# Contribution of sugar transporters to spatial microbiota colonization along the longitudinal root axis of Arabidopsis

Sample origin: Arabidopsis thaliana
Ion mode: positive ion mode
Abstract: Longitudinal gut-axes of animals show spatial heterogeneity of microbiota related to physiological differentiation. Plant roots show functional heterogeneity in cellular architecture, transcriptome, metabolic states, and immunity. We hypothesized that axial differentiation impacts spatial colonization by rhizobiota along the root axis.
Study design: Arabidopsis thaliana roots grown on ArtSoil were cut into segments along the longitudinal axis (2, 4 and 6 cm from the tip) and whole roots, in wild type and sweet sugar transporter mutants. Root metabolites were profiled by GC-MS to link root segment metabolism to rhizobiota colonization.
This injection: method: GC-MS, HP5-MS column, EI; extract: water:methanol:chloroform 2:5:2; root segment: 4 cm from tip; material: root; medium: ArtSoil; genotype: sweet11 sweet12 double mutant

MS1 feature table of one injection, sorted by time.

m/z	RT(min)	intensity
143.0	14.60	3.1e3
186.0	14.60	2.8e3
203.0	14.60	2.8e3
246.0	14.60	2.7e3
260.1	14.60	2.6e3
215.1	14.60	2.6e3
318.1	14.60	2.5e3
315.1	14.60	2.2e3
329.0	14.60	2.2e3
230.0	14.60	2.2e3
231.0	14.60	1.8e3
302.1	14.60	1.7e3
200.0	14.60	1.6e3
141.0	14.60	1.5e3
216.0	14.60	1.5e3
144.0	14.60	1.4e3
199.0	14.60	1.3e3
145.0	14.60	1.2e3
285.0	14.60	1.2e3
291.0	14.60	1.2e3
214.0	14.60	1.1e3
161.0	14.60	1.1e3
301.0	14.60	1.1e3
155.9	14.60	1.0e3
330.1	14.60	8.4e3
356.1	14.60	7.9e3
258.1	14.60	6.6e3
99.0	14.60	5.8e3
262.1	14.60	4.3e3
303.1	14.60	3.1e3
242.1	14.60	3.0e3
288.1	14.60	2.7e3
263.1	14.60	2.5e3
70.0	14.60	2.3e3
114.0	14.60	1.7e3
314.1	14.60	1.7e3
155.0	14.60	1.5e3
160.0	14.60	1.2e3
228.0	14.60	1.1e3
198.0	14.60	1.1e3
304.0	14.60	1.1e3
84.0	14.60	2.3e3
341.0	14.60	1.1e3
307.1	14.61	7.2e3
364.1	14.62	1.2e3
428.2	14.64	7.1e3
403.1	14.64	2.5e3
503.2	14.64	1.8e3
404.1	14.64	1.2e3
160.0	14.65	1.5e3
303.0	14.68	1.5e3
236.0	14.68	1.4e3
295.0	14.70	1.5e3
81.0	14.74	1.3e3
84.0	14.74	2.6e3
90.0	14.74	2.3e3
111.0	14.74	1.1e3
265.1	14.74	3.4e3
99.0	14.74	2.6e3
151.0	14.74	2.3e3
88.0	14.74	2.2e3
85.0	14.74	2.1e3
168.0	14.74	1.6e3
422.2	14.74	1.3e3
300.1	14.75	8.3e3
278.1	14.75	7.3e3
173.1	14.75	6.3e3
186.1	14.75	5.8e3
243.1	14.75	5.7e3
116.1	14.75	5.7e3
466.2	14.75	4.5e3
132.0	14.75	4.0e3
245.1	14.75	4.0e3
256.1	14.75	3.6e3
270.1	14.75	3.5e3
169.0	14.75	3.2e3
113.0	14.75	3.0e3
144.0	14.75	2.8e3
187.0	14.75	2.2e3
61.0	14.75	2.2e3
240.1	14.75	2.0e3
261.0	14.75	2.0e3
336.1	14.75	1.9e3
346.1	14.75	1.8e3
241.0	14.75	1.5e3
198.0	14.75	1.2e3
360.0	14.75	1.1e3
180.0	14.75	1.1e3
246.1	14.75	7.5e3
269.1	14.75	7.5e3
175.0	14.75	6.9e3
83.0	14.75	6.4e3
343.1	14.75	6.0e3
102.0	14.75	5.8e3
114.0	14.75	5.8e3
145.0	14.75	5.5e3
210.0	14.75	5.4e3
142.0	14.75	5.2e3
344.1	14.75	5.2e3
115.0	14.75	5.1e3
215.1	14.75	5.0e3
302.1	14.75	4.3e3
279.1	14.75	4.1e3
333.1	14.75	3.9e3
235.1	14.75	3.1e3
390.1	14.75	2.7e3
304.1	14.75	2.7e3
87.0	14.75	2.6e3
260.0	14.75	2.5e3
330.1	14.75	2.5e3
259.1	14.75	2.5e3
170.0	14.75	2.3e3
66.9	14.75	2.3e3
209.0	14.75	2.3e3
334.1	14.75	2.2e3
97.0	14.75	2.1e3
141.0	14.75	2.0e3
432.2	14.75	2.0e3
248.1	14.75	1.8e3
303.0	14.75	1.7e3
290.1	14.75	1.6e3
389.1	14.75	1.5e3
316.0	14.75	1.5e3
211.0	14.75	1.4e3
393.1	14.75	1.3e3
112.0	14.75	1.3e3
288.0	14.75	1.2e3
258.0	14.75	1.1e3
328.0	14.75	1.1e3
177.0	14.75	7.9e3
374.2	14.75	7.8e3
172.1	14.75	6.6e3
376.2	14.75	6.5e3
202.1	14.75	6.2e3
366.1	14.75	4.4e3
464.2	14.75	4.3e3
247.1	14.75	3.8e3
268.0	14.75	3.4e3
331.1	14.75	3.2e3
358.1	14.75	3.1e3
242.1	14.75	3.0e3
214.1	14.75	2.6e3
82.0	14.75	2.3e3
91.0	14.75	1.9e3
155.0	14.75	1.9e3
71.1	14.75	1.9e3
433.2	14.75	1.8e3
448.2	14.75	1.8e3
342.1	14.75	1.6e3
271.0	14.75	1.5e3
554.3	14.75	1.4e3
257.0	14.75	1.4e3
254.0	14.75	1.2e3
110.0	14.75	1.2e3
185.0	14.75	1.1e3
272.0	14.75	1.1e3
350.1	14.75	1.1e3
286.0	14.75	1.0e3
332.1	14.76	4.5e3
345.1	14.76	3.0e3
106.0	14.76	2.7e3
359.1	14.76	1.3e3
196.0	14.76	1.3e3
152.0	14.76	1.2e3
98.0	14.76	1.2e3
236.0	14.76	1.2e3
313.2	14.79	1.5e3
434.3	14.80	2.2e3
214.0	14.80	2.0e3
228.1	14.80	3.7e3
86.0	14.80	3.1e3
329.1	14.80	1.9e3
184.0	14.80	1.6e3
128.0	14.80	7.0e3
200.1	14.80	4.0e3
140.0	14.80	2.7e3
330.1	14.80	1.3e3
272.0	14.80	1.3e3
188.0	14.81	2.5e3
185.0	14.81	1.1e3
304.0	14.81	1.0e3
273.1	14.81	1.9e3
518.2	14.81	1.6e3
435.2	14.81	1.4e3
258.0	14.81	1.1e3
154.0	14.82	3.9e3
406.1	14.82	1.3e3
303.1	14.82	3.0e3
254.1	14.83	1.5e3
145.0	14.87	1.4e3
299.2	14.88	5.0e3
243.0	14.89	1.6e3
210.1	14.90	2.2e3
169.0	14.90	1.2e3
228.0	14.90	1.0e3
143.0	14.90	1.9e3
175.0	14.90	1.6e3
89.0	14.90	4.6e3
305.1	14.90	4.5e3
191.0	14.90	4.2e3
277.1	14.90	3.4e3
190.0	14.90	2.4e3
308.1	14.90	2.1e3
119.0	14.90	1.9e3
162.0	14.90	1.7e3
172.0	14.90	1.7e3
293.0	14.90	1.5e3
323.1	14.90	1.1e3
161.0	14.91	6.4e3
291.1	14.91	3.8e3
230.1	14.91	2.9e3
235.1	14.91	2.7e3
221.0	14.91	2.5e3
231.0	14.91	2.3e3
203.0	14.91	1.7e3
245.0	14.91	1.5e3
173.0	14.91	1.4e3
292.0	14.91	1.4e3
83.0	14.91	1.3e3
242.0	14.91	1.2e3
244.0	14.91	1.2e3
337.1	14.91	1.1e3
307.1	14.91	5.2e3
233.1	14.91	4.5e3
177.0	14.91	2.1e3
163.0	14.91	2.0e3
214.0	14.91	2.0e3
268.1	14.91	1.8e3
306.1	14.91	1.7e3
278.1	14.91	1.4e3
274.0	14.91	1.4e3
186.0	14.91	1.3e3
246.0	14.91	1.1e3
216.1	14.91	1.1e3
201.0	14.91	4.2e3
234.1	14.91	1.7e3
376.1	14.91	1.3e3
192.0	14.91	1.1e3
202.1	14.93	2.8e3
328.0	14.93	1.2e3
281.0	14.94	2.3e3
354.1	14.95	1.4e3
280.1	14.95	5.1e3
179.0	14.95	2.6e3
262.0	14.96	1.1e3
299.2	14.97	2.2e3
244.0	15.01	1.1e3
205.0	15.01	1.9e3
319.1	15.02	2.1e3
374.1	15.07	2.7e3
188.0	15.07	1.0e3
333.1	15.08	2.7e3
160.0	15.08	1.2e3
334.1	15.09	1.2e3
332.1	15.10	3.4e3
222.0	15.12	1.3e3
356.0	15.12	1.6e3
505.1	15.12	1.5e3
266.9	15.12	1.4e3
430.9	15.12	1.1e3
221.1	15.13	4.5e3
430.1	15.13	1.7e3
281.0	15.13	7.8e3
429.1	15.13	3.6e3
355.0	15.13	3.5e3
503.1	15.13	3.3e3
460.9	15.13	1.1e3
326.9	15.13	1.1e3
324.9	15.13	1.0e3
341.0	15.13	2.8e3
504.1	15.13	2.0e3
415.0	15.13	1.7e3
295.0	15.13	1.2e3
217.1	15.17	4.6e3
361.1	15.17	1.2e3
331.0	15.25	1.0e3
227.0	15.29	1.2e3
333.1	15.32	1.4e3
305.1	15.32	1.3e3
319.1	15.33	1.5e3
292.1	15.33	1.3e3
361.1	15.33	1.6e3
205.1	15.33	5.7e3
218.1	15.33	2.8e3
189.0	15.33	2.4e3
206.1	15.33	2.2e3
219.0	15.33	1.9e3
291.0	15.39	1.8e3
157.0	15.39	1.3e3
209.0	15.43	1.4e3
333.1	15.43	3.0e3
348.2	15.44	3.2e3
175.1	15.44	2.7e3
203.1	15.44	2.1e3
218.0	15.44	1.6e3
249.0	15.44	1.5e3
193.0	15.44	1.5e3
173.0	15.44	1.3e3
265.1	15.44	1.1e3
237.1	15.44	6.9e3
161.0	15.44	2.4e3
201.1	15.44	2.2e3
423.2	15.44	2.1e3
279.1	15.44	1.8e3
277.1	15.44	1.8e3
382.1	15.44	1.7e3
219.0	15.44	1.6e3
235.0	15.44	1.6e3
291.1	15.44	1.4e3
292.1	15.44	1.3e3
187.0	15.44	1.1e3
263.1	15.44	1.9e3
243.0	15.46	2.4e3
211.0	15.47	3.9e3
340.0	15.47	2.2e3
411.0	15.51	1.1e3
230.0	15.51	1.3e3
161.0	15.52	3.5e3
101.0	15.52	2.8e3
116.0	15.53	5.8e3
191.0	15.53	3.2e3
361.1	15.53	1.5e3
160.0	15.54	1.7e3
204.0	15.54	3.3e3
345.1	15.55	1.1e3
189.0	15.55	3.8e3
277.1	15.55	2.9e3
307.1	15.55	2.9e3
157.0	15.55	2.1e3
291.0	15.55	1.4e3
245.0	15.55	1.1e3
190.0	15.55	1.1e3
308.1	15.55	1.1e3
333.1	15.55	7.6e3
435.2	15.55	2.1e3
229.0	15.55	1.7e3
331.1	15.55	1.7e3
359.1	15.56	2.7e3
433.2	15.56	2.5e3
270.2	15.58	3.6e3
295.1	15.58	3.7e3
297.1	15.58	1.3e3
221.1	15.58	7.0e3
281.0	15.58	3.4e3
369.0	15.58	1.2e3
355.0	15.58	1.1e3
140.0	15.60	5.6e3
158.0	15.62	1.1e3
93.0	15.63	4.3e3
209.1	15.63	2.2e3
110.0	15.63	1.8e3
216.0	15.63	1.7e3
242.1	15.63	1.2e3
71.1	15.63	8.2e3
89.0	15.63	7.3e3
227.1	15.63	5.7e3
188.1	15.63	4.9e3
135.1	15.63	4.4e3
157.0	15.63	4.0e3
115.0	15.63	3.8e3
121.1	15.63	3.6e3
107.0	15.63	3.4e3
195.1	15.63	3.3e3
230.1	15.63	3.3e3
123.1	15.63	3.2e3
125.1	15.63	3.1e3
255.1	15.63	3.1e3
82.1	15.63	3.0e3
68.0	15.63	3.0e3
144.1	15.63	2.9e3
155.0	15.63	2.3e3
182.1	15.63	2.2e3
139.0	15.63	2.2e3
153.0	15.63	1.8e3
142.0	15.63	1.6e3
102.0	15.63	1.5e3
163.0	15.63	1.5e3
88.0	15.63	1.5e3
297.1	15.63	1.3e3
177.0	15.63	1.1e3
108.0	15.63	1.1e3
84.0	15.64	7.9e3
105.0	15.64	7.8e3
99.0	15.64	7.1e3
299.2	15.64	6.6e3
109.1	15.64	6.5e3
85.1	15.64	5.9e3
112.1	15.64	5.3e3
173.1	15.64	5.2e3
70.1	15.64	5.1e3
215.1	15.64	5.1e3
213.1	15.64	4.5e3
283.2	15.64	4.3e3
96.0	15.64	3.8e3
101.0	15.64	3.8e3
199.1	15.64	3.7e3
204.1	15.64	3.5e3
174.1	15.64	3.1e3
87.0	15.64	3.1e3
154.1	15.64	3.1e3
